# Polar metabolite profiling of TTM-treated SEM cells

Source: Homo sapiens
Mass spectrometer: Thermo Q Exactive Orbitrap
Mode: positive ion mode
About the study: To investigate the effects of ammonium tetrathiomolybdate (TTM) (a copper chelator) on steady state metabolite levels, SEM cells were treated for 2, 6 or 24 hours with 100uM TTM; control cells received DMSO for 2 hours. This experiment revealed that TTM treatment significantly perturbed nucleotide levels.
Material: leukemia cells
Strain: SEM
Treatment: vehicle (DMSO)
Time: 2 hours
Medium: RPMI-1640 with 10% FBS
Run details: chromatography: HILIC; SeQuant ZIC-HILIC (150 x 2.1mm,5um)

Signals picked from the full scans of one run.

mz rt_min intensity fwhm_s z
172.061 8.14 2.4e6 32 1
273.109 8.14 2.4e6 22 1
174.077 8.14 2.2e6 25 -
216.087 8.14 2.1e6 26 1
130.050 8.14 2.0e6 29 -
202.072 8.14 1.8e6 47 -
334.114 8.14 1.6e6 38 -
236.077 8.14 1.6e6 23 -
258.098 8.14 1.5e6 37 -
280.103 8.14 1.4e6 61 -
373.125 8.14 1.2e6 30 1
306.119 8.14 1.2e6 32 -
186.076 8.14 1.1e6 26 -
266.087 8.14 1.1e6 37 -
234.098 8.16 8.7e6 34 -
139.123 8.16 5.1e6 85 -
191.067 8.16 3.2e6 21 -
257.114 8.24 1.5e6 15 -
257.066 8.26 1.8e6 15 -
102.128 8.26 1.7e6 386 -
364.125 8.26 1.0e6 59 -
257.077 8.26 1.0e6 28 -
252.145 8.28 2.9e6 13 1
302.088 8.28 1.4e6 26 -
212.056 8.30 7.4e6 13 1
276.108 8.30 2.2e6 28 -
322.114 8.30 1.7e6 60 -
191.075 8.30 9.8e5 28 -
713.069 8.32 5.0e6 8 1
264.108 8.32 4.2e6 36 1
223.093 8.32 2.7e6 15 1
206.103 8.32 2.0e6 16 -
303.050 8.32 2.0e6 24 -
336.054 8.32 1.4e6 9 -
259.093 8.32 1.3e6 25 -
230.066 8.32 1.2e6 30 -
499.058 8.32 1.1e6 8 -
212.096 8.34 1.9e7 129 1
711.072 8.34 4.3e6 9 1
192.087 8.34 3.9e6 20 1
338.051 8.34 2.5e6 8 -
717.063 8.34 2.4e6 9 -
294.119 8.34 2.1e6 29 1
709.074 8.34 2.1e6 9 -
340.048 8.34 1.9e6 9 -
446.055 8.34 1.8e6 8 -
444.058 8.34 1.6e6 8 -
448.052 8.34 1.3e6 8 -
183.077 8.34 1.1e6 15 -
719.060 8.34 1.1e6 7 -
285.048 8.34 1.0e6 9 -
342.045 8.34 9.9e5 8 -
219.098 8.36 5.0e7 13 1
208.082 8.36 1.8e7 28 1
117.114 8.36 1.7e6 10 -
238.093 8.37 1.5e7 16 1
220.082 8.37 7.7e6 34 1
256.082 8.37 3.4e6 15 1
274.093 8.37 2.6e6 20 -
304.103 8.37 2.4e6 45 1
153.091 8.37 1.0e6 15 -
122.097 8.55 2.6e6 419 -
118.087 8.57 4.1e6 60 -
125.076 8.57 3.8e6 16 -
74.060 8.57 1.1e6 17 -
332.065 8.57 1.0e6 6 -
441.164 8.62 1.9e7 16 1
233.077 8.62 7.1e6 16 1
390.061 8.62 2.0e6 21 1
215.067 8.62 1.5e6 18 1
258.111 8.64 1.1e8 14 1
104.107 8.64 1.0e6 14 -
132.066 8.66 1.1e8 14 1
132.077 8.66 2.7e7 13 1
86.060 8.66 4.8e6 13 1
114.055 8.68 2.7e6 14 -
358.116 8.68 1.9e6 12 1
200.056 8.68 1.9e6 17 -
277.104 8.68 1.7e6 18 -
363.071 8.68 1.6e6 10 1
222.098 8.70 1.4e7 15 1
336.091 8.70 5.1e6 30 1
178.071 8.70 4.2e6 16 1
242.066 8.70 1.6e6 15 -
250.093 8.72 4.9e6 36 1
90.055 8.74 6.8e6 13 1
350.109 8.74 1.4e6 40 -
282.119 8.76 4.6e6 28 1
94.062 8.76 1.5e6 12 -
333.087 8.78 3.3e7 31 1
408.115 8.78 2.1e6 22 1
129.066 8.78 1.3e6 13 -
268.103 8.80 8.5e6 21 1
155.046 8.80 3.4e6 10 1
173.056 8.80 2.4e6 12 -
355.069 8.80 2.0e6 63 1
170.045 8.80 1.3e6 62 -
352.125 8.80 1.0e6 55 -
170.058 8.91 6.8e6 23 1
348.071 8.91 2.8e6 13 1
228.111 8.91 2.0e6 15 -
120.066 8.95 1.3e7 16 1
146.093 8.97 8.4e6 13 1
664.118 8.99 7.5e6 14 1
123.056 8.99 1.4e6 23 -
312.093 9.01 2.3e6 32 1
201.051 9.01 1.7e6 12 -
219.062 9.01 1.2e6 12 -
147.077 9.03 1.6e8 18 1
130.050 9.03 1.3e8 18 1
126.022 9.03 1.8e7 15 -
101.071 9.03 2.2e6 20 1
205.130 9.03 1.8e6 17 -
148.074 9.03 1.3e6 16 -
171.077 9.05 3.0e6 18 1
147.071 9.07 1.3e6 16 -
130.046 9.07 1.0e6 12 -
148.080 9.08 8.7e6 18 1
249.109 9.08 5.5e6 20 -
169.059 9.08 1.2e6 20 -
149.081 9.08 1.1e6 18 -
147.072 9.10 1.1e6 8 -
74.097 9.14 7.4e6 108 -
133.061 9.20 9.8e6 17 1
90.055 9.20 2.6e6 7 -
263.088 9.22 3.3e6 17 1
190.072 9.22 2.2e6 16 1
342.104 9.22 1.2e6 18 1
233.077 9.34 1.9e6 17 -
363.093 9.35 9.7e5 27 1
118.087 9.37 4.0e6 54 -
104.071 9.37 1.4e6 23 -
144.066 9.41 4.2e6 7 -
298.114 9.41 3.1e6 24 1
192.087 9.43 5.8e6 31 1
106.050 9.43 4.9e6 15 -
252.108 9.43 2.0e6 28 -
290.099 9.43 1.8e6 13 -
104.107 9.47 2.1e6 5 -
200.056 9.47 1.9e6 88 -
148.054 9.47 1.7e6 8 -
118.079 9.47 1.3e6 39 -
148.066 9.47 1.2e6 13 1
148.061 9.51 2.6e8 13 1
162.076 9.51 3.0e7 23 1
84.045 9.51 1.4e7 8 1
102.055 9.51 1.1e7 13 1
180.087 9.51 7.9e6 21 -
106.050 9.51 6.4e6 9 1
165.088 9.51 6.4e6 54 -
144.066 9.51 4.5e6 13 1
156.077 9.51 4.3e6 60 1
270.149 9.51 3.7e6 61 1
139.123 9.51 3.7e6 8 -
76.040 9.51 2.6e6 15 -
216.064 9.51 1.4e6 11 -
150.076 9.51 1.1e6 15 -
149.058 9.51 1.0e6 11 -
154.075 9.53 3.0e6 14 -
262.051 9.57 1.1e7 40 -
399.145 9.57 1.1e7 18 1
206.056 9.57 2.8e6 35 -
367.140 9.58 8.2e6 14 1
184.082 9.58 1.6e6 37 -
118.050 9.62 1.1e6 18 -
139.123 9.64 3.4e6 12 -
242.127 9.64 1.8e6 40 -
159.077 9.66 1.8e6 14 1
184.081 9.66 1.2e6 33 -
176.103 9.68 1.9e6 14 -
136.061 9.70 2.4e7 17 1
134.045 9.72 2.8e6 13 1
176.056 9.72 1.9e6 14 1
184.074 9.74 2.4e8 40 -
505.071 9.74 4.5e7 15 1
508.074 9.74 6.8e6 15 1
328.124 9.74 4.4e6 23 1
688.136 9.74 2.9e6 15 1
125.000 9.74 1.6e6 37 -
527.053 9.74 1.5e6 18 1
306.075 9.76 1.0e6 13 -
184.065 9.80 1.5e6 39 -
194.067 9.80 1.1e6 30 -
220.082 9.81 3.9e6 23 -
139.123 9.81 3.3e6 9 -
398.083 9.81 1.2e6 17 1
104.107 9.83 3.4e7 15 1
185.077 9.83 1.3e7 39 1
178.071 9.83 2.0e6 45 -
275.088 9.83 1.2e6 15 1
428.038 9.85 5.4e6 15 1
250.093 9.87 3.0e6 16 1
144.982 9.93 1.1e6 22 -
205.082 9.97 3.2e6 15 1
104.107 9.99 3.8e7 20 -
773.154 10.01 9.7e5 13 1
166.071 10.03 1.6e8 23 1
120.066 10.03 6.0e6 24 1
608.091 10.03 3.5e6 15 1
102.055 10.03 1.7e6 27 -
204.087 10.03 1.6e6 25 -
105.111 10.05 2.4e6 35 -
318.082 10.12 1.1e6 18 1
217.082 10.30 1.3e6 13 -
284.098 10.31 5.2e6 14 1
230.066 10.31 4.2e6 54 1
114.092 10.31 1.2e6 72 -
238.093 10.35 7.4e6 25 1
293.099 10.35 1.2e6 42 1
131.118 10.35 1.1e6 40 -
118.087 10.37 3.6e6 496 -
139.123 10.37 3.4e6 264 -
314.109 10.39 6.0e6 20 1
263.124 10.41 3.6e6 12 1
275.088 10.51 1.2e6 24 1
236.077 10.55 8.9e6 16 1
308.098 10.58 1.5e6 47 -
272.077 10.60 3.2e6 14 1
224.077 10.62 4.1e6 73 -
338.109 10.62 1.6e6 32 1
266.088 10.64 3.2e6 54 -
278.088 10.64 1.7e6 50 1
296.098 10.64 1.1e6 50 -
248.077 10.64 9.8e5 44 -
508.005 10.70 3.0e7 19 1
529.972 10.70 2.1e6 16 1
571.001 10.72 1.1e6 19 1
142.050 10.84 1.2e6 24 -
206.066 10.85 8.2e6 19 1
254.088 10.85 5.6e6 54 -
330.104 10.85 3.7e6 13 1
358.135 10.85 3.3e6 13 1
277.056 10.85 1.3e6 13 -
342.140 10.85 1.3e6 22 -
335.059 10.87 2.4e6 14 1
368.119 10.87 2.3e6 30 1
405.010 10.87 2.3e6 15 1
136.062 10.87 1.5e6 48 -
584.091 10.87 1.3e6 14 1
282.082 10.87 1.0e6 24 -
294.083 10.91 1.4e6 27 1
210.061 10.93 3.3e6 12 1
180.051 10.97 1.9e6 13 -
191.067 11.05 1.3e6 16 -
264.072 11.11 1.5e7 13 1
258.061 11.11 1.1e6 34 -
74.097 11.13 6.9e6 131 -
139.087 11.13 1.0e6 29 -
169.098 11.14 3.4e6 35 -
362.120 11.14 1.4e6 14 1
388.146 11.20 1.7e6 16 1
365.070 11.20 1.4e6 14 1
251.088 11.20 1.4e6 20 1
360.114 11.22 1.6e6 15 1
305.099 11.22 1.5e6 14 1
307.067 11.22 1.0e6 15 1
260.041 11.34 1.2e6 12 1
278.088 11.59 1.2e7 13 1
123.041 11.63 1.1e6 16 1
117.114 11.71 1.2e6 60 -
484.977 11.77 4.6e6 19 1
502.004 11.77 2.8e6 19 1
180.087 11.86 6.0e6 79 -
215.017 11.86 1.4e6 12 1
162.077 12.00 5.4e6 86 -
199.108 12.00 4.5e6 49 1
483.993 12.02 2.7e6 18 1
250.056 12.02 1.9e6 14 1
74.097 12.35 7.5e6 6 -
74.097 12.47 8.4e6 21 -
524.000 12.69 2.4e6 21 1
74.097 12.83 8.6e6 11 -
229.119 12.91 1.5e6 33 1
155.082 12.96 2.3e6 52 -
74.097 12.98 8.1e6 8 -
74.097 13.08 8.6e6 20 -
162.077 13.18 2.5e6 67 -
74.097 13.36 7.3e6 6 -
74.097 13.52 8.8e6 39 -
215.103 13.54 1.8e6 40 -
322.077 13.61 1.1e7 14 1
344.060 13.61 7.6e6 14 1
367.135 13.61 6.1e6 13 1
360.034 13.61 1.6e6 15 1
304.067 13.61 1.1e6 14 1
147.113 13.83 1.7e6 25 -
185.093 13.83 1.5e6 34 -
155.127 13.93 2.8e6 25 -
137.104 13.93 1.4e6 26 -
245.114 14.23 2.1e6 27 1
175.119 14.42 7.6e7 27 1
158.154 14.42 1.8e6 246 -
185.128 14.44 1.8e7 31 -
176.117 14.44 1.0e6 32 -
74.097 14.76 8.2e6 4 -
74.097 14.97 8.9e6 43 -
74.097 15.47 8.4e6 10 -
113.071 15.57 1.2e7 82 1
74.097 15.59 8.8e6 8 -
74.097 15.69 8.9e6 4 -
74.097 16.09 1.0e7 37 -
144.983 16.11 1.4e6 378 -
172.134 16.24 1.0e6 175 -
74.097 16.28 9.4e6 5 1
74.097 16.32 1.1e7 12 -
74.097 16.52 9.8e6 12 -
74.097 16.76 8.6e6 5 -
74.097 16.88 8.1e6 7 -
74.097 17.06 9.0e6 5 -
74.097 17.38 9.2e6 5 -
74.097 17.44 9.4e6 6 -
74.097 17.76 1.0e7 12 -
74.097 17.98 1.0e7 17 -
74.097 18.10 1.0e7 27 -
146.166 18.24 4.6e6 56 -
130.958 18.33 1.4e6 6 -
234.077 18.41 1.3e6 35 -
130.958 18.45 2.6e6 8 -
235.922 18.47 3.5e6 25 -
128.947 18.47 1.4e6 14 -
486.866 18.49 7.0e6 23 1
275.914 18.49 3.1e6 24 -
342.887 18.49 1.5e6 23 -
694.849 18.49 1.1e6 21 -
780.804 18.49 1.1e6 11 -
382.879 18.49 1.1e6 22 -
234.906 18.49 9.8e5 21 -
128.949 18.51 3.4e6 14 -
128.958 18.51 2.6e6 17 -
884.796 18.51 1.6e6 20 -
826.741 18.51 1.3e6 21 -
581.839 18.51 1.3e6 11 -
128.960 18.51 1.2e6 29 -
769.813 18.51 1.1e6 16 -
487.844 18.51 1.0e6 21 -
864.786 18.51 9.7e5 17 -
552.812 18.53 1.6e7 21 1
314.903 18.53 7.2e6 24 -
658.776 18.53 5.8e6 20 -
720.777 18.53 3.3e6 20 1
782.777 18.53 2.7e6 22 1
822.796 18.53 2.6e6 20 1
844.777 18.53 1.5e6 18 -
749.803 18.53 1.3e6 13 -
687.803 18.53 1.0e6 18 -
698.794 18.54 4.9e6 21 1
548.867 18.54 3.5e6 23 1
526.885 18.54 3.1e6 24 1
760.795 18.54 2.4e6 18 -
928.760 18.54 1.3e6 22 -
811.805 18.54 1.0e6 15 -
707.813 18.54 1.0e6 17 1
234.918 18.56 1.3e8 25 -
274.911 18.56 1.3e8 24 -
340.882 18.56 7.3e7 24 1
380.875 18.56 4.9e7 22 1
168.946 18.56 4.6e7 28 1
446.847 18.56 3.4e7 22 1
486.840 18.56 1.7e7 22 -
318.900 18.56 1.6e7 24 1
402.883 18.56 1.4e7 24 -
208.939 18.56 1.1e7 28 -
508.848 18.56 7.7e6 21 1
530.830 18.56 7.2e6 22 1
570.848 18.56 7.0e6 21 -
636.794 18.56 6.3e6 21 1
592.804 18.56 6.3e6 20 -
614.812 18.56 6.1e6 21 -
296.919 18.56 5.8e6 24 1
252.929 18.56 5.5e6 24 -
654.831 18.56 5.4e6 21 1
464.884 18.56 4.8e6 23 -
358.893 18.56 3.5e6 23 -
738.813 18.56 3.3e6 20 1
716.831 18.56 3.0e6 22 1
804.760 18.56 2.3e6 18 -
764.740 18.56 2.2e6 18 1
906.778 18.56 2.1e6 21 1
212.936 18.56 1.9e6 23 -
800.814 18.56 1.9e6 20 -
236.922 18.56 1.8e6 24 -
698.767 18.56 1.8e6 20 -
742.759 18.56 1.5e6 21 -
696.822 18.56 1.5e6 15 -
665.822 18.56 1.5e6 11 -
718.804 18.56 1.3e6 13 -
634.822 18.56 1.1e6 16 -
623.830 18.56 1.1e6 15 -
128.954 18.58 4.5e8 17 1
424.865 18.58 1.5e7 23 1
592.830 18.58 7.0e6 21 -
676.812 18.58 5.6e6 21 1
420.868 18.58 4.0e6 22 -
632.848 18.58 3.9e6 22 1
354.896 18.58 3.0e6 22 -
276.915 18.58 1.9e6 23 -
128.954 18.64 4.0e8 13 -
74.097 18.64 8.3e6 9 -
144.928 18.72 2.2e6 5 -
74.097 18.76 7.3e6 10 -
